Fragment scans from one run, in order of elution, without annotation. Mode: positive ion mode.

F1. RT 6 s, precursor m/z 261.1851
| m/z | rel. int. |
|---|---|
| 261.1846 | 999 |
| 149.0252 | 456 |
| 87.0453 | 54 |
| 219.1810 | 54 |

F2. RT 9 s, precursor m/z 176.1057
| m/z | rel. int. |
|---|---|
| 135.0792 | 999 |
| 176.1055 | 651 |
| 134.0715 | 465 |
| 82.0532 | 358 |
| 88.0221 | 230 |
| 94.0540 | 212 |
| 108.0697 | 163 |
| 95.0617 | 144 |
| 86.0249 | 127 |
| 93.0458 | 69 |
| 161.0839 | 64 |
| 83.0615 | 62 |
| 131.0869 | 56 |
| 149.0244 | 55 |
| 147.0823 | 51 |
| 136.0841 | 50 |
| 159.0818 | 47 |
| 121.1025 | 44 |
| 150.0562 | 40 |
| 153.0904 | 39 |
| 149.0971 | 38 |
| 136.0650 | 35 |

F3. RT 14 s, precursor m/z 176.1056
| m/z | rel. int. |
|---|---|
| 135.0793 | 999 |
| 176.1055 | 792 |
| 134.0715 | 451 |
| 88.0229 | 277 |
| 94.0539 | 256 |
| 95.0617 | 184 |
| 108.0694 | 174 |
| 82.0535 | 139 |
| 150.0556 | 68 |
| 95.0867 | 65 |
| 149.0245 | 61 |
| 121.0667 | 60 |
| 136.0644 | 57 |
| 161.0841 | 56 |
| 149.0974 | 55 |
| 150.0678 | 51 |
| 93.0705 | 49 |
| 83.0614 | 48 |
| 93.0459 | 45 |
| 89.1103 | 38 |

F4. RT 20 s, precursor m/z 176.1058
| m/z | rel. int. |
|---|---|
| 135.0794 | 999 |
| 176.1055 | 608 |
| 134.0717 | 498 |
| 88.0229 | 270 |
| 82.0538 | 269 |
| 108.0693 | 209 |
| 94.0540 | 204 |
| 149.0967 | 107 |
| 95.0615 | 98 |
| 83.0615 | 86 |
| 150.0565 | 84 |
| 159.0819 | 81 |
| 161.0850 | 77 |
| 93.0459 | 75 |
| 136.0880 | 70 |
| 136.0649 | 56 |
| 105.0715 | 55 |
| 149.0613 | 55 |
| 121.1029 | 54 |
| 149.0245 | 54 |
| 86.0249 | 52 |
| 130.0329 | 52 |
| 153.1807 | 48 |
| 107.0867 | 47 |
| 120.0568 | 47 |
| 88.0180 | 46 |

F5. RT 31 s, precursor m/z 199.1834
| m/z | rel. int. |
|---|---|
| 173.0124 | 999 |
| 95.0497 | 968 |
| 191.0228 | 922 |
| 153.1021 | 860 |
| 181.0983 | 747 |
| 99.0445 | 723 |
| 97.0289 | 557 |
| 154.0861 | 542 |
| 85.0289 | 532 |
| 131.9745 | 508 |
| 86.0970 | 481 |
| 109.0651 | 476 |
| 113.9640 | 464 |
| 137.0611 | 406 |
| 141.0545 | 399 |
| 126.0916 | 398 |
| 123.0442 | 372 |
| 139.0746 | 370 |
| 97.0652 | 368 |
| 93.0704 | 366 |
| 182.0838 | 353 |
| 84.0450 | 350 |
| 87.0447 | 345 |
| 111.0809 | 345 |
| 158.9737 | 339 |
| 163.0870 | 339 |
| 101.0600 | 327 |
| 83.0497 | 325 |

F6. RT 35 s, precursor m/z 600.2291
| m/z | rel. int. |
|---|---|
| 120.0810 | 999 |
| 166.0863 | 952 |
| 167.0898 | 101 |
| 121.0844 | 91 |
| 131.0494 | 34 |
| 149.0596 | 29 |
| 103.0546 | 22 |
| 107.0495 | 11 |

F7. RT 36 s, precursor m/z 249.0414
| m/z | rel. int. |
|---|---|
| 249.0419 | 999 |
| 205.0158 | 715 |
| 179.0001 | 632 |
| 116.9636 | 215 |
| 134.9740 | 127 |
| 160.9895 | 83 |
| 176.9844 | 81 |
| 222.0187 | 80 |
| 206.0187 | 73 |
| 203.0001 | 62 |
| 132.9585 | 58 |
| 222.0438 | 56 |
| 180.0024 | 46 |
| 223.0260 | 46 |
| 247.0262 | 42 |
| 196.0027 | 30 |
| 192.0080 | 30 |
| 240.0540 | 28 |
| 177.9911 | 27 |
| 158.9739 | 27 |
| 90.9482 | 27 |
| 207.0160 | 25 |
| 136.0621 | 23 |
| 181.0008 | 21 |
| 178.0531 | 18 |
| 126.0441 | 15 |
| 162.9894 | 13 |
| 150.9691 | 13 |

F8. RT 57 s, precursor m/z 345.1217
| m/z | rel. int. |
|---|---|
| 203.0227 | 999 |
| 221.0331 | 508 |
| 345.1216 | 488 |
| 327.1116 | 353 |
| 185.0120 | 219 |
| 204.0258 | 82 |
| 328.1147 | 78 |
| 223.0446 | 77 |
| 217.0743 | 67 |
| 159.0331 | 51 |
| 199.0638 | 46 |
| 125.0962 | 42 |
| 222.0343 | 41 |
| 285.0417 | 32 |
| 241.0531 | 27 |
| 107.0859 | 25 |
| 302.0446 | 23 |
| 143.1072 | 23 |
| 215.0379 | 23 |
| 218.9953 | 19 |
| 200.1026 | 18 |
| 141.0224 | 17 |
| 295.1011 | 16 |
| 116.0708 | 16 |
| 167.0018 | 15 |
| 186.0161 | 15 |
| 183.1133 | 14 |
| 137.0592 | 13 |

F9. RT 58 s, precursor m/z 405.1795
| m/z | rel. int. |
|---|---|
| 245.0697 | 999 |
| 217.0748 | 593 |
| 199.0641 | 378 |
| 227.0625 | 159 |
| 263.0800 | 144 |
| 246.0729 | 120 |
| 359.1739 | 97 |
| 235.0851 | 72 |
| 341.1638 | 70 |
| 218.0785 | 68 |
| 167.0702 | 63 |
| 227.0944 | 62 |
| 139.0391 | 51 |
| 245.0459 | 44 |
| 277.0960 | 34 |
| 177.0547 | 34 |
| 200.0678 | 32 |
| 245.0350 | 31 |
| 323.1538 | 31 |
| 209.0808 | 31 |
| 239.1493 | 25 |
| 228.0655 | 23 |
| 143.1083 | 23 |
| 217.0453 | 22 |
| 236.0732 | 20 |
| 120.0823 | 19 |
| 264.0884 | 19 |
| 125.0976 | 18 |

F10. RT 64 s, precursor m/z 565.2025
| m/z | rel. int. |
|---|---|
| 188.0706 | 999 |
| 205.0971 | 331 |
| 146.0600 | 186 |
| 189.0740 | 120 |
| 261.1307 | 71 |
| 206.1005 | 49 |
| 144.0806 | 33 |
| 159.0916 | 29 |
| 118.0653 | 22 |
| 147.0637 | 16 |
| 132.0806 | 16 |
| 170.0601 | 11 |

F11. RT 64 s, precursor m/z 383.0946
| m/z | rel. int. |
|---|---|
| 383.0947 | 999 |
| 185.0420 | 177 |
| 221.0420 | 151 |
| 120.0823 | 20 |
| 186.0479 | 19 |
| 222.0481 | 18 |
| 114.0928 | 18 |
| 85.0296 | 18 |
| 127.0406 | 18 |
| 252.0746 | 9 |
| 184.0754 | 8 |
| 97.0297 | 8 |
| 103.0401 | 7 |
| 151.0767 | 7 |
| 181.0509 | 6 |
| 220.0374 | 6 |
| 139.0515 | 6 |
| 145.0509 | 5 |
| 213.1259 | 5 |

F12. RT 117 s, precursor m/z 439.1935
| m/z | rel. int. |
|---|---|
| 439.1929 | 999 |
| 395.1604 | 15 |
| 307.1113 | 14 |
| 239.0396 | 13 |
| 263.0847 | 12 |
| 123.0455 | 12 |
| 297.0833 | 11 |
| 279.0724 | 11 |
| 163.0296 | 11 |
| 351.1389 | 10 |
| 86.0976 | 10 |
| 167.1081 | 8 |
| 137.0611 | 8 |
| 204.0771 | 6 |

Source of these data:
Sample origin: Homo sapiens
Mass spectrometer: Q Exactive
Preparation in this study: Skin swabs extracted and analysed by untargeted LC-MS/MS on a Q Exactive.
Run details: material: skin swab
Dataset: MS Person Group 2
Keywords: Human skin, metabolomics, meta-metabolimcs
Repository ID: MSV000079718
